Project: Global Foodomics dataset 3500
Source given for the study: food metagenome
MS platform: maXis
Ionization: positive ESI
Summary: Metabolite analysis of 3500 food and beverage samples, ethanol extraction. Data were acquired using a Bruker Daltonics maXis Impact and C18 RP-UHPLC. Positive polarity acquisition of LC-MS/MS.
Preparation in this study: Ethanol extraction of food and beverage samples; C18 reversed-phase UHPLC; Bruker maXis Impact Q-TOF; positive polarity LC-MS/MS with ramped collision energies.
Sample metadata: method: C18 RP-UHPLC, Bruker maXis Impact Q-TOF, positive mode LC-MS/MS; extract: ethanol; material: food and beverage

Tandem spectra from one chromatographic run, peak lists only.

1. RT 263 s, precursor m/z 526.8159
{"msms": [[183.150, 100], [404.729, 99], [342.202, 97], [390.728, 85], [155.082, 76], [405.228, 62], [410.250, 44], [127.087, 42], [342.703, 41], [391.232, 40], [70.067, 39], [342.238, 38], [467.272, 35], [211.143, 31], [356.202, 31], [313.694, 27], [240.158, 25], [229.133, 22], [331.195, 22], [393.228, 20], [254.153, 20], [86.097, 20], [382.256, 19], [184.154, 19], [317.198, 18], [447.271, 17], [327.690, 16], [450.246, 16]]}

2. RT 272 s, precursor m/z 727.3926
{"msms": [[233.128, 100], [261.123, 91], [120.081, 69], [381.249, 61], [424.187, 55], [268.165, 52], [187.109, 40], [361.714, 36], [136.075, 35], [495.217, 33], [169.136, 32], [623.317, 31], [425.742, 29], [129.104, 24], [425.189, 23], [197.128, 22], [86.098, 22], [405.215, 22], [494.336, 21], [353.251, 21], [200.142, 21], [370.226, 20], [396.191, 20], [382.256, 19], [426.246, 19], [496.226, 18], [353.204, 18], [608.375, 17]]}

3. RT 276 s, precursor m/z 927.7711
{"msms": [[415.234, 100], [188.071, 47], [183.149, 46], [211.144, 36], [205.097, 34], [212.104, 32], [416.237, 30], [318.183, 17], [826.360, 17], [718.342, 15], [713.276, 10], [70.068, 10], [880.394, 10], [159.094, 9], [845.408, 9], [844.374, 8], [796.347, 8], [827.366, 8], [546.268, 8], [605.251, 7], [731.292, 7], [189.075, 7], [212.146, 7], [683.268, 7], [714.280, 7], [534.218, 7], [719.337, 6], [690.346, 6]]}

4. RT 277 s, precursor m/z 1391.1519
{"msms": [[415.234, 100], [1391.146, 35], [1364.134, 32], [826.357, 24], [1365.138, 23], [1364.630, 23], [416.236, 21], [718.345, 21], [1363.633, 19], [211.144, 16], [313.138, 15], [827.370, 13], [713.275, 12], [1381.632, 11], [1310.109, 10], [719.340, 10], [1348.635, 9], [1374.147, 8], [605.257, 8], [796.357, 8], [1382.626, 8], [183.145, 8], [1382.153, 7], [1349.102, 7], [546.271, 7], [1157.031, 7], [690.352, 7], [1350.637, 7]]}

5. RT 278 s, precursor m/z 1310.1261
{"msms": [[1310.125, 100], [415.233, 60], [718.342, 47], [605.258, 32], [690.347, 16], [211.144, 15], [719.343, 15], [534.219, 13], [416.237, 12], [546.270, 11], [606.254, 11], [183.149, 11], [647.305, 9], [700.328, 9], [256.130, 8], [691.347, 7], [929.425, 7], [318.182, 6], [1102.519, 6], [375.201, 5], [1208.591, 5], [490.231, 5], [930.436, 5], [419.195, 5], [1103.019, 5], [1207.588, 5], [1139.579, 5], [185.093, 5]]}

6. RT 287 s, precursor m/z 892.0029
{"msms": [[292.129, 100], [421.173, 75], [136.076, 74], [892.000, 66], [181.097, 43], [342.238, 41], [681.414, 30], [169.134, 29], [681.918, 26], [197.130, 23], [211.143, 22], [183.150, 21], [293.131, 18], [258.109, 18], [730.378, 17], [275.101, 15], [422.170, 14], [682.424, 14], [310.213, 13], [264.132, 13], [326.170, 13], [745.935, 10], [343.238, 10], [137.078, 10], [787.398, 10], [404.144, 10], [656.362, 10], [799.484, 9]]}

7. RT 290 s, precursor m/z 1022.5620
{"msms": [[995.545, 100], [995.045, 71], [996.047, 69], [529.193, 58], [499.182, 42], [441.306, 41], [400.150, 35], [980.542, 30], [980.043, 28], [996.549, 27], [1022.565, 27], [1013.555, 25], [370.140, 23], [1014.058, 22], [981.042, 20], [511.183, 20], [382.139, 19], [530.196, 19], [231.170, 19], [730.954, 18], [372.154, 18], [547.203, 17], [1013.056, 17], [880.466, 17], [725.315, 17], [731.454, 17], [937.005, 16], [342.144, 15]]}

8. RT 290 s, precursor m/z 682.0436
{"msms": [[231.169, 100], [370.141, 64], [86.098, 60], [529.192, 57], [499.183, 56], [289.118, 56], [400.150, 56], [280.117, 48], [183.150, 41], [342.146, 39], [372.153, 38], [259.106, 34], [511.183, 34], [382.141, 33], [530.199, 29], [70.067, 28], [211.145, 28], [169.133, 27], [418.161, 27], [276.099, 26], [136.075, 25], [307.128, 24], [654.368, 20], [510.802, 19], [500.186, 18], [298.127, 18], [342.203, 18], [244.098, 17]]}

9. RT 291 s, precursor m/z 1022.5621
{"msms": [[995.547, 100], [995.044, 95], [529.191, 86], [499.182, 68], [400.150, 60], [996.047, 59], [441.306, 50], [370.140, 47], [980.540, 40], [980.040, 38], [730.953, 35], [511.182, 33], [996.551, 32], [382.140, 32], [280.117, 30], [1022.565, 29], [1013.558, 26], [547.201, 26], [211.144, 25], [530.196, 25], [981.045, 24], [231.171, 23], [731.455, 23], [418.161, 23], [500.183, 22], [372.157, 21], [342.146, 20], [1014.057, 20]]}

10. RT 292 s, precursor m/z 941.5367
{"msms": [[292.130, 100], [941.534, 91], [136.076, 78], [421.172, 73], [441.306, 40], [181.097, 33], [197.128, 23], [730.377, 21], [211.144, 21], [275.103, 21], [169.134, 20], [730.952, 20], [258.108, 18], [231.169, 18], [826.455, 18], [731.456, 17], [293.128, 15], [882.495, 15], [310.213, 14], [617.291, 14], [615.870, 14], [882.999, 12], [825.948, 12], [422.177, 12], [326.171, 11], [183.150, 11], [672.922, 11], [442.307, 10]]}

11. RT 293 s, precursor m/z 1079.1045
{"msms": [[1052.091, 100], [642.276, 88], [1051.587, 81], [1052.585, 77], [441.306, 71], [612.266, 63], [385.176, 62], [513.233, 53], [367.166, 48], [357.181, 46], [1053.088, 43], [355.164, 41], [1037.083, 40], [624.267, 37], [483.223, 37], [1079.103, 34], [1036.581, 32], [327.170, 31], [230.139, 31], [1070.100, 31], [643.280, 28], [231.171, 24], [211.145, 24], [1070.600, 24], [936.506, 23], [613.269, 22], [1037.582, 22], [730.955, 21]]}

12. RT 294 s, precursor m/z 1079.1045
{"msms": [[642.278, 100], [1052.087, 91], [357.181, 81], [1051.586, 73], [385.177, 72], [612.266, 67], [441.306, 66], [1052.592, 65], [513.234, 64], [367.166, 63], [355.165, 49], [483.224, 46], [327.170, 40], [643.278, 39], [624.266, 36], [230.138, 34], [1037.082, 34], [1070.096, 31], [495.225, 30], [211.145, 30], [1053.093, 29], [231.170, 29], [1079.103, 28], [730.955, 27], [1037.585, 23], [258.108, 22], [1036.583, 22], [613.268, 22]]}

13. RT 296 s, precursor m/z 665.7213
{"msms": [[136.076, 100], [249.160, 90], [258.108, 69], [405.213, 68], [231.169, 57], [277.155, 51], [86.098, 50], [292.129, 40], [169.134, 38], [534.254, 34], [101.073, 31], [197.128, 27], [230.114, 23], [183.150, 23], [211.143, 17], [241.081, 17], [421.171, 15], [250.163, 15], [181.097, 13], [510.803, 13], [118.088, 12], [511.308, 12], [240.097, 11], [338.134, 11], [293.136, 10], [406.219, 10], [615.867, 10], [535.255, 10]]}

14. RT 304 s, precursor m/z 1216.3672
{"msms": [[341.181, 100], [244.129, 22], [342.185, 21], [488.248, 12], [395.227, 8], [147.076, 8], [339.118, 6], [673.333, 6], [526.269, 5], [343.184, 5], [277.085, 4], [245.129, 4], [197.130, 4], [583.325, 4], [1202.607, 4], [296.194, 4], [584.315, 3], [638.346, 3], [1211.866, 3], [641.245, 3], [1195.096, 3], [159.094, 3], [309.117, 3], [211.142, 3], [86.099, 3], [367.233, 3], [169.133, 3], [183.148, 3]]}

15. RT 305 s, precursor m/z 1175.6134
{"msms": [[341.182, 100], [244.128, 28], [342.183, 21], [231.097, 16], [203.102, 14], [526.270, 11], [120.082, 9], [583.318, 9], [674.342, 7], [217.133, 7], [303.130, 7], [673.334, 7], [395.229, 6], [681.414, 6], [245.130, 6], [628.291, 6], [136.075, 5], [211.145, 5], [197.130, 5], [195.112, 5], [681.925, 5], [226.120, 5], [232.104, 5], [227.102, 5], [1175.606, 5], [318.132, 5], [342.237, 5], [455.270, 5]]}

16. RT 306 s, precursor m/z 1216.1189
{"msms": [[341.182, 100], [342.185, 21], [244.130, 20], [527.280, 10], [395.229, 10], [488.254, 8], [673.335, 8], [296.156, 7], [197.131, 7], [339.119, 6], [367.240, 6], [217.134, 6], [311.123, 6], [309.109, 5], [731.448, 5], [245.131, 5], [226.120, 5], [583.329, 5], [375.134, 5], [410.203, 4], [528.287, 4], [227.100, 4], [526.263, 4], [1151.694, 4], [428.174, 4], [674.356, 4], [326.182, 4], [136.078, 4]]}

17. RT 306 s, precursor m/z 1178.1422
{"msms": [[341.180, 100], [681.918, 42], [1052.623, 35], [342.184, 33], [342.240, 33], [681.417, 31], [136.076, 26], [169.136, 26], [244.127, 26], [203.103, 24], [1053.632, 24], [211.144, 20], [120.081, 19], [526.265, 19], [995.604, 18], [292.129, 17], [421.181, 17], [234.132, 16], [395.232, 16], [583.324, 16], [197.127, 16], [226.119, 16], [326.171, 14], [321.181, 13], [527.282, 13], [231.098, 13], [230.132, 12], [339.190, 12]]}

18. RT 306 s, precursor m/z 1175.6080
{"msms": [[341.182, 100], [1052.630, 39], [681.416, 36], [244.129, 34], [681.921, 31], [120.081, 29], [342.183, 26], [292.129, 23], [342.240, 22], [1053.626, 21], [197.129, 19], [211.146, 19], [311.197, 18], [995.606, 18], [169.134, 18], [226.119, 17], [231.101, 17], [682.420, 17], [339.196, 17], [203.104, 16], [673.341, 15], [183.148, 15], [421.174, 15], [526.261, 14], [395.230, 14], [136.076, 13], [310.214, 13], [293.184, 13]]}

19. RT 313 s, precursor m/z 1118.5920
{"msms": [[136.076, 100], [120.081, 91], [169.136, 71], [197.128, 70], [245.129, 45], [217.134, 45], [638.354, 42], [326.173, 42], [226.120, 42], [340.161, 41], [730.953, 40], [526.267, 35], [296.161, 35], [395.228, 35], [292.130, 35], [1032.600, 34], [216.097, 34], [673.336, 34], [583.323, 33], [731.454, 32], [278.150, 31], [231.170, 30], [86.098, 29], [296.197, 28], [367.235, 28], [337.223, 28], [1033.614, 27], [173.126, 26]]}

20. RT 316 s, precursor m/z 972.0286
{"msms": [[120.082, 100], [136.076, 84], [169.134, 59], [231.171, 49], [197.129, 48], [269.153, 47], [251.141, 41], [279.135, 41], [292.129, 40], [86.098, 40], [183.149, 38], [226.118, 38], [217.134, 36], [441.307, 36], [421.171, 36], [211.145, 33], [297.147, 32], [181.098, 31], [278.152, 30], [326.172, 28], [730.956, 27], [395.230, 26], [84.046, 26], [187.144, 25], [221.129, 25], [258.108, 24], [649.324, 23], [188.093, 23]]}

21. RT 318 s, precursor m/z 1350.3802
{"msms": [[730.953, 100], [1151.692, 75], [731.455, 65], [441.307, 63], [231.170, 48], [197.129, 45], [136.075, 41], [1152.693, 40], [615.870, 39], [169.134, 39], [673.336, 38], [292.130, 34], [731.955, 31], [211.145, 31], [217.133, 29], [120.082, 29], [1094.680, 28], [526.269, 26], [395.228, 25], [616.373, 25], [326.172, 21], [1095.679, 21], [1153.698, 21], [1264.789, 21], [421.166, 20], [672.418, 20], [86.098, 20], [296.159, 20]]}

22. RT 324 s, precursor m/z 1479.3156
{"msms": [[1151.690, 100], [730.951, 89], [441.308, 79], [731.454, 65], [1152.699, 64], [1461.902, 60], [1460.895, 60], [1094.670, 41], [231.170, 38], [217.132, 36], [1462.899, 34], [731.957, 33], [226.154, 31], [615.875, 28], [211.145, 28], [1095.678, 28], [328.166, 27], [169.134, 26], [795.475, 26], [457.207, 25], [616.369, 25], [346.175, 24], [197.129, 23], [1264.773, 23], [673.332, 22], [395.229, 22], [245.131, 22], [475.222, 21]]}

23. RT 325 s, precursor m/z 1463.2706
{"msms": [[730.953, 100], [1151.692, 83], [1152.694, 74], [731.457, 71], [1460.898, 62], [441.308, 57], [226.154, 50], [731.954, 47], [1094.663, 44], [217.132, 43], [231.170, 39], [615.869, 34], [673.335, 33], [211.144, 32], [245.128, 30], [328.166, 30], [169.134, 26], [475.219, 23], [714.378, 23], [742.448, 22], [346.177, 22], [1095.669, 22], [183.148, 21], [231.100, 21], [442.311, 20], [672.915, 20], [197.127, 20], [395.227, 19]]}

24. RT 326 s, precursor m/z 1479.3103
{"msms": [[730.954, 100], [731.455, 88], [1151.692, 84], [1460.895, 78], [441.305, 76], [1094.667, 51], [1461.896, 48], [1152.701, 47], [245.128, 38], [731.954, 37], [226.156, 36], [231.170, 36], [217.134, 36], [328.164, 33], [395.230, 33], [475.219, 32], [211.146, 30], [1095.677, 29], [526.271, 26], [1462.901, 26], [1264.781, 26], [673.333, 25], [1153.698, 25], [258.110, 25], [197.130, 23], [714.378, 23], [169.134, 23], [326.170, 23]]}

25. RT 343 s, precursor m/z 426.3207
{"msms": [[355.263, 100], [356.268, 35], [373.274, 12], [159.116, 7], [245.152, 7], [119.088, 6], [241.195, 6], [306.125, 6], [227.178, 5], [357.267, 5], [338.255, 5], [133.101, 5], [135.117, 5], [254.202, 5], [287.201, 4], [147.117, 4], [337.257, 4], [292.974, 4], [319.236, 4], [199.152, 4], [255.210, 4], [259.172, 4]]}

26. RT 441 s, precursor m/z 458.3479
{"msms": [[286.201, 100], [342.265, 98], [230.138, 97], [458.344, 29], [343.266, 28], [231.141, 18], [287.203, 15], [174.078, 9], [116.071, 7], [158.117, 5], [172.136, 5], [346.225, 3], [102.057, 3]]}

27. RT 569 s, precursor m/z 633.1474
{"msms": [[633.151, 100], [357.066, 14], [355.068, 7], [358.068, 7], [225.060, 5], [285.015, 5], [301.059, 5], [373.096, 5], [225.045, 5], [299.060, 5], [356.070, 4], [300.067, 4], [286.013, 4], [223.067, 3], [287.002, 3], [361.024, 3], [224.063, 3], [282.055, 2], [227.046, 2]]}

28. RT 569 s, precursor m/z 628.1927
{"msms": [[355.069, 100], [299.062, 51], [356.071, 44], [223.064, 42], [285.012, 36], [359.027, 25], [225.045, 23], [371.101, 22], [357.070, 15], [300.064, 12], [281.052, 12], [286.009, 11], [287.005, 11], [224.066, 11], [303.017, 10], [429.091, 10], [301.061, 9], [360.028, 8], [372.104, 7], [266.999, 7], [149.046, 7], [341.017, 7], [91.058, 6], [167.054, 6], [227.047, 5], [239.096, 5], [361.029, 5], [297.082, 5]]}

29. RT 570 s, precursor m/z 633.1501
{"msms": [[633.151, 100], [357.070, 15], [223.064, 9], [285.009, 8], [225.045, 6], [287.007, 5], [355.072, 5], [299.074, 5], [356.076, 5], [224.063, 5], [286.010, 4], [362.026, 4], [361.036, 3], [358.063, 3]]}

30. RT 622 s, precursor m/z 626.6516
{"msms": [[623.033, 100], [624.032, 53], [541.007, 12], [625.036, 7], [542.006, 7], [559.021, 6], [477.987, 5], [393.977, 4], [540.005, 4], [456.991, 4], [560.011, 4]]}

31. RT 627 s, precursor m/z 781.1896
{"msms": [[781.188, 100], [355.069, 12], [357.066, 7], [223.062, 6], [358.066, 5], [359.038, 5], [299.062, 5], [285.016, 5], [356.072, 5], [300.062, 3], [361.026, 3], [281.055, 3], [371.104, 3]]}

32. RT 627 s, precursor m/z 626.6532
{"msms": [[623.031, 100], [624.034, 86], [541.010, 23], [477.989, 8], [559.018, 7], [542.009, 7], [455.990, 7], [625.029, 6], [622.029, 5], [478.988, 5], [331.944, 5], [394.973, 5], [351.956, 4], [413.983, 4]]}

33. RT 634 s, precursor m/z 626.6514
{"msms": [[623.032, 100], [624.032, 56], [541.010, 24], [625.034, 11], [477.993, 8], [478.989, 7], [480.002, 6], [622.031, 6], [542.002, 5], [559.018, 5], [540.002, 5], [331.954, 4], [284.811, 4], [413.973, 4]]}

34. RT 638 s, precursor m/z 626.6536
{"msms": [[623.032, 100], [624.035, 66], [541.006, 13], [190.901, 8], [559.018, 7], [542.012, 7], [478.993, 6], [540.018, 6], [333.947, 4], [625.032, 4], [415.967, 4], [622.027, 4], [289.944, 4], [178.903, 4], [284.811, 3]]}

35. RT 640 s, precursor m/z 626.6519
{"msms": [[623.033, 100], [624.036, 92], [541.008, 16], [540.000, 8], [542.006, 7], [559.026, 7], [478.993, 6], [477.990, 5], [394.982, 5], [625.035, 5], [413.978, 5], [245.935, 5], [560.028, 5]]}

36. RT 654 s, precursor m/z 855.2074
{"msms": [[855.204, 100], [357.070, 19], [356.071, 17], [355.069, 17], [299.064, 14], [223.064, 11], [287.007, 11], [359.028, 11], [361.025, 8], [285.013, 7], [360.031, 6], [225.061, 6], [301.053, 6], [371.104, 6], [429.088, 5], [430.091, 5], [431.088, 5], [362.026, 5], [372.100, 5], [286.007, 4], [358.070, 4], [373.099, 4]]}

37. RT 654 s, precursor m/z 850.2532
{"msms": [[355.069, 100], [371.102, 47], [356.071, 44], [299.062, 39], [429.089, 27], [359.028, 27], [285.011, 22], [357.065, 21], [372.102, 21], [223.066, 17], [281.050, 13], [341.019, 12], [297.082, 12], [360.027, 12], [445.117, 10], [225.043, 10], [286.013, 10], [361.028, 9], [373.100, 9], [300.061, 7], [373.074, 7], [430.087, 7], [446.122, 7], [301.064, 7], [287.006, 7], [415.033, 7], [431.088, 6], [358.068, 6]]}

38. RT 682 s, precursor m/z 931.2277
{"msms": [[929.222, 100], [931.225, 59], [356.070, 4], [357.068, 3]]}

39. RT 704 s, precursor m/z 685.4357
{"msms": [[685.438, 100], [215.999, 3]]}

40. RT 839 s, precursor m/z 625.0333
{"msms": [[622.029, 100], [623.032, 17], [540.006, 12], [477.989, 5], [558.017, 4], [475.994, 3], [393.969, 2], [455.988, 2], [415.973, 2], [413.977, 2], [331.954, 1], [541.010, 1]]}
